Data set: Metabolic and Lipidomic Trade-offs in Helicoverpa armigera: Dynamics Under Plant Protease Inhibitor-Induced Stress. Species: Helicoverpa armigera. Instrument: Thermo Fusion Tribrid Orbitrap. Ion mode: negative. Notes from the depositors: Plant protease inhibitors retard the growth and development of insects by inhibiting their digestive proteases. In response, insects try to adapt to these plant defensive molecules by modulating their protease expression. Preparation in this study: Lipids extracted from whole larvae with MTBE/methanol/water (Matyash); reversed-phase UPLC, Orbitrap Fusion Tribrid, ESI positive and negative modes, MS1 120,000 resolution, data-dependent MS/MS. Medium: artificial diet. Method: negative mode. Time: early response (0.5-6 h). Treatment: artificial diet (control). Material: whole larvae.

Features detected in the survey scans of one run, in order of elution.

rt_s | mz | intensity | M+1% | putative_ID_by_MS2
352 | 621.437 | 2.1e5 | 37 |
352 | 424.155 | 1.2e5 | 19 |
354 | 279.233 | 1.2e6 | 20 |
354 | 379.158 | 6.9e5 | 15 |
354 | 293.176 | 6.4e5 | 19 | C17H25O4-
354 | 605.442 | 2.1e5 | 39 |
354 | 635.525 | 1.1e5 | 46 | C39H71O6-
356 | 658.390 | 1.2e5 | 46 |
358 | 464.314 | 2.6e5 | 26 | C23H47NO6P-
358 | 623.343 | 1.7e5 | 37 |
363 | 299.259 | 8.4e4 | 21 |
366 | 466.330 | 8.7e4 | 25 |
376 | 509.330 | 1.4e5 | 30 |
381 | 442.894 | 1.3e5 | - |
381 | 374.906 | 9.9e4 | - |
385 | 561.358 | 8.9e4 | 29 | C28H53N2O7S-
387 | 499.273 | 1.4e6 | 27 |
389 | 588.897 | 2.8e5 | 11 |
389 | 578.868 | 1.1e5 | - |
394 | 525.289 | 1.5e5 | 33 |
397 | 587.373 | 2.1e5 | 34 |
397 | 577.344 | 1.3e5 | 36 |
397 | 306.919 | 8.8e4 | - |
399 | 510.881 | 1.3e5 | - |
401 | 858.550 | 8.3e4 | 48 |
402 | 589.447 | 1.9e5 | - |
408 | 465.304 | 1.8e6 | 30 |
408 | 533.291 | 2.0e5 | 31 |
408 | 601.279 | 9.1e4 | 36 |
411 | 299.259 | 1.1e5 | 20 | C18H35O3-
413 | 491.320 | 3.6e5 | 30 |
413 | 477.343 | 2.1e5 | 26 |
413 | 525.379 | 1.1e5 | 33 | C30H53O7-
413 | 467.312 | 1.1e5 | 26 |
413 | 394.332 | 1.0e5 | 29 | C24H44NO3-
413 | 701.511 | 9.1e4 | 51 |
415 | 355.158 | 4.8e5 | 12 |
415 | 583.400 | 2.7e5 | 39 |
415 | 610.390 | 1.6e5 | 37 |
417 | 255.233 | 1.7e5 | 18 |
417 | 921.489 | 1.7e5 | 57 |
427 | 513.289 | 1.1e5 | 33 |
427 | 860.565 | 8.3e4 | 49 | C44H82NO10P [M+HCOO]-
429 | 293.176 | 5.2e5 | 19 | C17H25O4-
429 | 381.173 | 4.2e5 | 16 |
431 | 281.248 | 4.6e5 | 18 |
434 | 547.307 | 1.9e5 | 33 |
436 | 479.319 | 1.6e6 | 31 |
436 | 615.294 | 1.0e5 | 33 |
440 | 393.277 | 3.4e5 | 23 |
440 | 639.557 | 8.5e4 | 39 |
442 | 403.306 | 2.2e5 | 24 |
445 | 491.320 | 3.6e5 | 31 |
450 | 701.511 | 1.6e5 | 47 |
461 | 492.347 | 1.1e5 | - | C25H51NO6P-
463 | 923.505 | 4.7e5 | 54 | *OCC(O)COP(=O)(O)OCC(O)COP(=O)(O)OCC(O)CO* with * = 2 chains, 36:4 in total, C45H82O15P2 [M-H]-
465 | 493.336 | 8.5e6 | 32 |
465 | 527.305 | 4.0e6 | 31 | C28H47O7S-
465 | 765.286 | 1.7e5 | 42 |
466 | 561.323 | 9.0e5 | 34 |
466 | 629.311 | 4.5e5 | 32 |
466 | 697.298 | 2.9e5 | 36 |
466 | 597.380 | 1.9e5 | 39 |
466 | 833.273 | 1.1e5 | 37 |
466 | 581.385 | 1.0e5 | 43 |
466 | 551.294 | 8.5e4 | 30 |
468 | 423.327 | 1.1e6 | 30 |
468 | 511.310 | 1.8e5 | 32 | C28H47O6S-
468 | 704.530 | 1.0e5 | 27 |
475 | 842.555 | 2.4e5 | 48 | C45H81NO11P-
475 | 977.599 | 1.4e5 | 63 |
477 | 655.422 | 1.0e5 | 45 |
477 | 840.539 | 1.0e5 | 50 |
484 | 703.527 | 2.4e5 | - | C41H71N2O7-
486 | 495.351 | 1.6e5 | 35 |
495 | 591.463 | 5.2e5 | 39 | C36H63O6-
498 | 541.320 | 1.4e5 | 30 |
498 | 677.511 | 1.2e5 | 44 | C39H69N2O7-
500 | 578.869 | 1.2e5 | - |
500 | 724.872 | 8.4e4 | - |
500 | 327.290 | 8.2e4 | 24 | C20H39O3-
506 | 442.894 | 1.4e5 | - |
506 | 510.881 | 1.4e5 | 10 |
507 | 374.906 | 1.1e5 | - |
509 | 306.919 | 9.1e4 | - |
511 | 913.583 | 4.1e5 | 60 |
511 | 383.189 | 2.9e5 | 16 |
511 | 739.537 | 1.5e5 | 47 | C42H75O10-
511 | 283.264 | 1.5e5 | 20 |
513 | 679.527 | 2.4e5 | 44 | C39H71N2O7-
513 | 248.960 | 2.2e5 | 5 |
513 | 685.481 | 1.9e5 | 44 |
514 | 452.922 | 5.2e5 | 8 |
514 | 384.935 | 4.3e5 | - |
514 | 520.910 | 3.8e5 | 11 |
516 | 951.576 | 1.5e6 | 61 |
516 | 978.594 | 2.9e5 | 58 |
516 | 588.897 | 2.9e5 | 10 |
518 | 961.604 | 2.9e6 | 63 |
518 | 915.598 | 4.6e5 | 61 |
518 | 705.542 | 4.0e5 | 46 |
518 | 479.224 | 2.7e5 | 25 |
518 | 1029.592 | 1.4e5 | 64 | C58H84F3O12-
520 | 443.247 | 1.9e6 | 36 |
520 | 489.253 | 8.0e5 | 29 |
520 | 633.485 | 1.4e5 | 38 | C37H65N2O6-
522 | 695.510 | 3.3e5 | 41 | C40H71O9-
522 | 756.519 | 1.1e5 | 46 |
523 | 855.503 | 2.2e5 | 52 | PI 36:5, C45H77O13P [M-H]-
523 | 844.571 | 1.8e5 | 48 |
525 | 659.501 | 1.2e5 | 41 | C39H67N2O6-
527 | 842.555 | 1.9e5 | 51 | C45H81NO11P-
531 | 555.336 | 2.2e6 | 32 | C30H51O7S-
531 | 623.416 | 1.3e5 | 39 |
531 | 683.500 | 1.0e5 | 47 | C41H67N2O6-
532 | 738.508 | 1.2e5 | 45 |
534 | 639.411 | 3.5e5 | 40 | C35H59O10-
534 | 593.406 | 2.9e5 | 40 |
534 | 629.382 | 1.3e5 | 40 |
538 | 685.516 | 1.8e6 | 45 | C41H69N2O6-
538 | 753.503 | 2.6e5 | 57 |
538 | 821.491 | 1.6e5 | 51 |
538 | 889.478 | 1.1e5 | 50 |
541 | 567.463 | 4.7e5 | 37 | C34H63O6-
543 | 593.478 | 1.0e6 | 38 | C36H65O6-
543 | 661.466 | 1.1e5 | 46 | C37H66NaO8-
548 | 656.885 | 1.5e5 | - |
550 | 637.432 | 2.3e5 | 40 |
552 | 621.437 | 4.0e5 | 42 |
552 | 734.476 | 3.2e5 | 45 | PE 36:6, C41H70NO8P [M-H]-
552 | 611.408 | 1.8e5 | 37 |
552 | 723.542 | 8.8e4 | 40 |
556 | 822.529 | 3.0e5 | 52 |
556 | 756.518 | 1.4e5 | 49 |
559 | 831.503 | 6.4e5 | 46 |
559 | 671.511 | 1.4e5 | 39 |
559 | 881.518 | 9.7e4 | 48 | PI 38:6, C47H79O13P [M-H]-
559 | 899.490 | 9.0e4 | 53 | C44H77NaO15P-
565 | 857.518 | 8.9e5 | 49 |
565 | 697.526 | 3.3e5 | 45 |
565 | 844.571 | 1.6e5 | 56 |
565 | 925.504 | 1.0e5 | 55 |
565 | 687.497 | 9.8e4 | 56 |
568 | 575.468 | 2.0e6 | 41 | C36H63O5-
568 | 677.500 | 1.4e5 | 44 |
568 | 711.443 | 9.8e4 | 43 |
568 | 549.220 | 9.1e4 | 34 |
570 | 717.519 | 3.1e5 | 42 | SM 32:2;O2, C37H73N2O6P [M+HCOO]-
570 | 643.455 | 1.8e5 | 37 | C37H64NaO7-
570 | 684.460 | 1.3e5 | 39 | C37H68NO8P [M-H]-
572 | 597.379 | 4.2e5 | 39 | C36H53O7-
574 | 740.523 | 1.4e5 | 44 |
575 | 743.487 | 3.3e5 | 42 | PG 34:3, C40H73O10P [M-H]-
575 | 782.497 | 2.7e5 | 44 | PS 36:4, C42H74NO10P [M-H]-
575 | 769.502 | 2.4e5 | 47 | PG 36:4, C42H75O10P [M-H]-
575 | 772.513 | 9.4e4 | 43 |
575 | 557.457 | 9.3e4 | 39 | C36H61O4-
577 | 355.321 | 3.6e5 | 23 |
577 | 549.452 | 1.7e5 | 38 | C34H61O5-
579 | 661.516 | 7.0e5 | 41 |
579 | 729.504 | 1.1e5 | 43 |
581 | 687.532 | 1.5e6 | 44 | C41H71N2O6-
581 | 755.519 | 2.3e5 | - |
581 | 710.476 | 1.8e5 | 41 |
581 | 823.507 | 1.2e5 | 55 |
581 | 551.374 | 1.0e5 | 36 |
581 | 891.494 | 9.1e4 | 49 |
582 | 583.367 | 1.3e6 | 36 | C32H55O7S-
582 | 760.492 | 1.4e5 | 50 | PE 38:7, C43H72NO8P [M-H]-
586 | 798.529 | 3.2e5 | 44 |
586 | 848.544 | 1.8e5 | 53 | PC 38:7, C46H78NO8P [M+HCOO]-
586 | 845.518 | 8.3e4 | 47 | PI 35:3, C44H79O13P [M-H]-
588 | 804.480 | 1.0e6 | 44 |
588 | 631.482 | 6.2e5 | 40 | C34H68N2O6P-
588 | 872.467 | 4.6e5 | 45 |
588 | 940.454 | 2.9e5 | 47 |
588 | 1008.442 | 1.5e5 | 48 |
588 | 794.451 | 9.7e4 | 42 |
590 | 736.493 | 7.8e6 | 45 |
595 | 833.517 | 1.4e6 | 48 |
595 | 573.452 | 9.9e5 | 39 | C36H61O5-
595 | 901.506 | 1.4e5 | 53 | C44H79NaO15P-
595 | 619.457 | 1.2e5 | 38 | C37H63O7-
597 | 824.545 | 7.3e6 | 48 | PC 36:5, C44H78NO8P [M+HCOO]-
597 | 595.494 | 1.4e5 | 45 | C36H67O6-
598 | 719.534 | 1.2e6 | 42 |
598 | 892.532 | 8.8e5 | 51 | C46H80NNaO12P-
598 | 960.519 | 3.0e5 | 51 |
598 | 698.476 | 1.4e5 | 36 | PE 33:3, C38H70NO8P [M-H]-
598 | 814.517 | 1.1e5 | 50 |
600 | 709.481 | 2.3e5 | 40 | *OCC(COP(=O)(O)OC)O* with * = 2 chains, 36:4 in total, C40H71O8P [M-H]-
600 | 1028.506 | 1.4e5 | 54 |
600 | 787.521 | 1.4e5 | 46 | C39H77N2NaO10P-
602 | 673.492 | 1.9e5 | 36 |
604 | 695.466 | 2.3e5 | 44 | PA 36:4, C39H69O8P [M-H]-
606 | 551.468 | 1.2e6 | 38 | C34H63O5-
606 | 883.533 | 3.2e5 | 55 | PI 38:5, C47H81O13P [M-H]-
606 | 679.515 | 1.0e5 | 47 |
607 | 745.502 | 1.3e6 | 45 |
607 | 686.476 | 3.1e5 | 42 |
607 | 813.490 | 1.7e5 | 48 | C41H75NaO12P-
607 | 663.532 | 1.5e5 | 42 | C39H71N2O6-
607 | 758.498 | 1.4e5 | 43 | C40H74NO10P [M-H]-
607 | 731.535 | 1.0e5 | 40 | SM 33:2;O2, C38H75N2O6P [M+HCOO]-
609 | 577.484 | 3.5e6 | 40 | C36H65O5-
609 | 859.534 | 2.6e6 | 51 |
609 | 761.545 | 3.6e5 | 45 | C39H77N2O7P [M+HCOO]-
609 | 927.521 | 2.8e5 | 48 | C46H81NaO15P-
609 | 645.471 | 2.4e5 | 46 | C37H66NaO7-
609 | 369.337 | 2.2e5 | 26 | C23H45O3-
609 | 689.548 | 1.8e5 | 44 |
609 | 812.545 | 1.8e5 | 44 |
609 | 821.542 | 1.7e5 | 52 |
609 | 995.509 | 1.2e5 | 47 |
611 | 771.518 | 2.3e5 | 42 |
613 | 784.513 | 6.3e5 | 46 | PS 36:3, C42H76NO10P [M-H]-
613 | 758.542 | 2.4e5 | 48 | C41H76NO11-
615 | 316.948 | 1.0e5 | - |
615 | 452.923 | 8.2e4 | - |
616 | 774.529 | 1.2e6 | 46 | PC 32:2, C40H76NO8P [M+HCOO]-
616 | 565.390 | 5.1e5 | 38 |
616 | 842.516 | 1.6e5 | 46 |
618 | 847.534 | 2.9e5 | 50 | PI 35:2, C44H81O13P [M-H]-
618 | 645.498 | 2.4e5 | 39 |
618 | 782.534 | 9.3e4 | 49 |
620 | 657.498 | 7.6e5 | 38 |
620 | 874.483 | 3.3e5 | 49 |
620 | 762.508 | 1.8e5 | 44 | PE 38:6, C43H74NO8P [M-H]-
620 | 848.468 | 1.4e5 | 50 |
620 | 942.470 | 1.3e5 | 52 |
620 | 868.533 | 1.1e5 | 46 |
620 | 613.461 | 9.8e4 | 52 | C36H66ClO5-
620 | 552.463 | 9.2e4 | 41 |
624 | 712.494 | 9.4e6 | 42 | PE 34:3, C39H72NO8P [M-H]-
624 | 806.496 | 1.8e6 | 44 |
624 | 738.496 | 8.4e5 | - |
624 | 780.480 | 5.8e5 | 44 | C40H72NNaO10P-
624 | 738.482 | 3.3e5 | - |
624 | 738.474 | 2.2e5 | 42 |
624 | 675.509 | 1.8e5 | 39 |
629 | 738.511 | 2.7e7 | 44 | C41H74NO8P [M-H]-
629 | 835.532 | 2.8e5 | 60 | PI 34:1, C43H81O13P [M-H]-
629 | 826.510 | 2.4e5 | 68 |
629 | 826.496 | 8.3e4 | - |
631 | 733.553 | 2.2e5 | 43 |
631 | 611.400 | 9.8e4 | 47 |
633 | 826.566 | 4.7e7 | 47 |
633 | 800.547 | 2.5e6 | 47 | PC 34:3, C42H78NO8P [M+HCOO]-
633 | 745.550 | 1.5e6 | 41 | SM 34:2;O2, C39H77N2O6P [M+HCOO]-
633 | 575.469 | 8.3e5 | 36 | C36H63O5-
633 | 549.453 | 4.5e5 | 39 | C34H61O5-
633 | 816.535 | 3.3e5 | 47 |
633 | 700.494 | 2.5e5 | 38 | PE 33:2, C38H72NO8P [M-H]-
633 | 763.562 | 2.0e5 | 40 |
633 | 621.475 | 1.2e5 | 54 | C37H65O7-
633 | 595.459 | 8.6e4 | 36 |
636 | 826.546 | 1.1e6 | 25 |
636 | 671.467 | 1.6e5 | 42 | PA 34:2, C37H69O8P [M-H]-
640 | 861.551 | 4.6e6 | 48 |
640 | 894.549 | 2.0e6 | 53 |
640 | 383.353 | 4.7e5 | 27 | C24H47O3-
640 | 553.485 | 2.0e5 | - | C34H65O5-
640 | 775.562 | 9.1e4 | 46 |
642 | 747.519 | 3.4e5 | 41 | PG 34:1, C40H77O10P [M-H]-
642 | 697.483 | 2.0e5 | 52 | PA 36:3, C39H71O8P [M-H]-
643 | 788.546 | 6.6e5 | 46 |
645 | 659.514 | 3.7e6 | 40 |
645 | 554.479 | 7.0e5 | 41 | C33H64NO5-
645 | 579.501 | 4.2e5 | 38 | C36H67O5-
645 | 726.509 | 3.9e5 | 22 | PE 35:3, C40H74NO8P [M-H]-
645 | 962.536 | 2.8e5 | 53 |
645 | 929.538 | 2.3e5 | 50 | C46H83NaO15P-
645 | 688.493 | 2.1e5 | 43 |
645 | 823.564 | 1.5e5 | 39 |
645 | 727.502 | 1.4e5 | 47 |
645 | 671.514 | 9.5e4 | 49 |
645 | 852.577 | 9.1e4 | 53 |
647 | 596.490 | 4.9e5 | 40 |
647 | 744.564 | 1.3e5 | - | C41H78NO10-
647 | 1030.524 | 8.4e4 | 45 |
650 | 814.562 | 4.3e5 | 46 | PC 35:3, C43H80NO8P [M+HCOO]-
650 | 722.514 | 2.7e5 | 48 |
650 | 773.535 | 2.0e5 | - | PG 36:2, C42H79O10P [M-H]-
654 | 782.497 | 2.1e6 | 44 |
654 | 714.486 | 4.0e5 | - |
654 | 850.484 | 2.8e5 | 46 |
654 | 701.526 | 2.0e5 | 37 |
654 | 715.473 | 1.1e5 | - |
656 | 714.511 | 2.8e7 | 42 |
656 | 786.531 | 1.2e6 | 46 | PS 36:2, C42H78NO10P [M-H]-
658 | 712.499 | 1.6e5 | - | PE 34:3, C39H72NO8P [M-H]-
659 | 740.527 | 3.5e7 | 44 | PE 36:3, C41H76NO8P [M-H]-
659 | 747.565 | 4.3e6 | 48 |
659 | 585.330 | 1.9e6 | 47 |
659 | 808.513 | 1.7e6 | 47 |
659 | 631.336 | 8.4e5 | 42 |
659 | 786.575 | 3.0e5 | 44 |
659 | 815.554 | 2.2e5 | 56 |
659 | 876.500 | 1.8e5 | 41 |
659 | 714.547 | 1.4e5 | - |
661 | 740.512 | 7.3e5 | 24 |
661 | 776.546 | 5.8e5 | 42 |
661 | 661.532 | 1.6e5 | 47 |
661 | 556.496 | 1.4e5 | 38 |
661 | 764.525 | 1.4e5 | 45 | PE 38:5, C43H76NO8P [M-H]-
661 | 777.578 | 1.0e5 | 51 |
666 | 802.564 | 2.3e7 | 49 |
666 | 870.549 | 1.1e6 | 50 |
666 | 789.579 | 6.4e5 | 40 |
666 | 673.531 | 2.2e5 | 50 |
666 | 792.534 | 2.0e5 | 38 |
666 | 759.567 | 1.6e5 | 46 | SM 35:2;O2, C40H79N2O6P [M+HCOO]-
666 | 837.550 | 1.4e5 | 51 | PI 34:0, C43H83O13P [M-H]-
666 | 702.510 | 1.1e5 | 32 |
670 | 863.567 | 6.9e5 | 50 | PI 36:1, C45H85O13P [M-H]-
670 | 766.541 | 2.3e5 | 45 |
670 | 828.525 | 1.5e5 | 64 |
672 | 580.496 | 6.5e5 | 40 |
672 | 685.530 | 4.2e5 | 48 |
672 | 598.507 | 2.0e5 | 42 | C35H68NO6-
672 | 568.496 | 1.9e5 | 41 | C34H66NO5-
673 | 828.579 | 3.1e7 | 48 |
673 | 896.565 | 1.8e6 | 50 |
673 | 818.550 | 2.6e5 | 51 |
673 | 703.541 | 2.2e5 | 36 |
673 | 825.578 | 1.2e5 | - |
673 | 673.483 | 1.0e5 | 45 | C37H71O8P [M-H]-
675 | 728.525 | 1.2e6 | 45 | PE 35:2, C40H76NO8P [M-H]-
675 | 828.561 | 5.2e5 | - |
679 | 828.546 | 3.2e5 | 30 |
679 | 698.515 | 1.6e5 | 44 | C39H74NO7P [M-H]-
679 | 788.592 | 1.3e5 | 37 |
682 | 854.593 | 4.5e5 | 51 | PC 38:4, C46H84NO8P [M+HCOO]-
682 | 964.553 | 2.1e5 | 56 |
682 | 748.529 | 1.6e5 | 49 |
682 | 699.499 | 1.4e5 | 42 |
682 | 938.537 | 1.2e5 | 47 |
686 | 716.526 | 8.2e6 | - |
686 | 784.513 | 7.1e5 | 44 |
686 | 790.563 | 2.7e5 | 39 |
686 | 600.522 | 1.3e5 | 36 |
686 | 754.540 | 1.2e5 | - | PE 37:3, C42H78NO8P [M-H]-
686 | 789.550 | 1.2e5 | - |
689 | 761.583 | 4.8e5 | 46 |
689 | 572.483 | 2.4e5 | 33 |
689 | 792.517 | 2.3e5 | 47 |
689 | 1183.721 | 1.9e5 | 71 |
689 | 594.512 | 1.3e5 | 42 |
689 | 852.500 | 1.1e5 | - |
691 | 582.512 | 3.7e6 | 38 | C35H68NO5-
691 | 717.527 | 3.5e6 | 24 |
691 | 724.530 | 3.1e6 | 45 | C41H75NO7P-
691 | 687.546 | 2.9e6 | 40 |
691 | 791.594 | 8.2e5 | 46 |
691 | 624.522 | 7.2e5 | 41 | C37H70NO6-
691 | 750.544 | 4.9e5 | 45 | C43H77NO7P-
691 | 772.597 | 2.8e5 | - | C43H82NO10-
691 | 612.522 | 1.3e5 | 41 | C36H70NO6-
693 | 841.569 | 2.4e5 | 44 | C43H83N2NaO10P-
693 | 788.546 | 2.4e5 | - |
693 | 803.591 | 1.9e5 | 51 |
696 | 742.514 | 3.3e5 | 28 |
696 | 742.505 | 1.8e5 | 51 |
698 | 742.542 | 2.5e7 | 44 |
698 | 773.583 | 3.3e6 | 46 | C41H81N2O6P [M+HCOO]-
698 | 810.528 | 2.1e6 | 47 |
698 | 816.577 | 1.5e6 | 48 | PC 35:2, C43H82NO8P [M+HCOO]-
698 | 768.556 | 1.1e6 | 50 | PE 38:3, C43H80NO8P [M-H]-
698 | 814.606 | 3.1e5 | 51 |
698 | 559.474 | 1.4e5 | 40 | C36H63O4-
700 | 712.530 | 1.1e5 | 43 |
700 | 836.543 | 8.7e4 | - |
703 | 842.593 | 1.0e5 | 50 |
704 | 584.527 | 5.9e5 | 40 |
704 | 878.515 | 3.1e5 | 48 |
704 | 689.563 | 1.9e5 | 42 |
704 | 793.610 | 1.8e5 | 46 |
704 | 884.564 | 1.2e5 | - | C45H84NNaO12P-
706 | 730.541 | 4.3e5 | 43 | PE 35:1, C40H78NO8P [M-H]-
706 | 581.527 | 3.1e5 | 36 |
708 | 804.578 | 1.1e7 | 48 |
708 | 872.565 | 9.7e5 | 52 |
708 | 778.560 | 3.9e5 | 41 |
708 | 741.530 | 2.0e5 | - |
708 | 940.552 | 1.7e5 | 49 |
708 | 597.531 | 1.4e5 | 19 |
708 | 794.550 | 1.2e5 | 43 |
709 | 1185.737 | 4.6e5 | 70 |
709 | 701.562 | 1.6e5 | 46 |
709 | 700.530 | 1.2e5 | 46 |
709 | 738.547 | 1.1e5 | 46 |
709 | 804.544 | 1.1e5 | - |
709 | 731.572 | 1.1e5 | 41 |
711 | 626.538 | 7.2e5 | 42 | C37H72NO6-
711 | 638.538 | 2.2e5 | 41 | C38H72NO6-
711 | 805.605 | 1.5e5 | - |
713 | 775.599 | 1.0e7 | 46 | C42H84N2O8P-
713 | 608.527 | 1.2e6 | 42 | C37H70NO5-
713 | 843.585 | 8.7e5 | 50 | C43H85N2NaO10P-
713 | 817.609 | 6.7e5 | 48 |
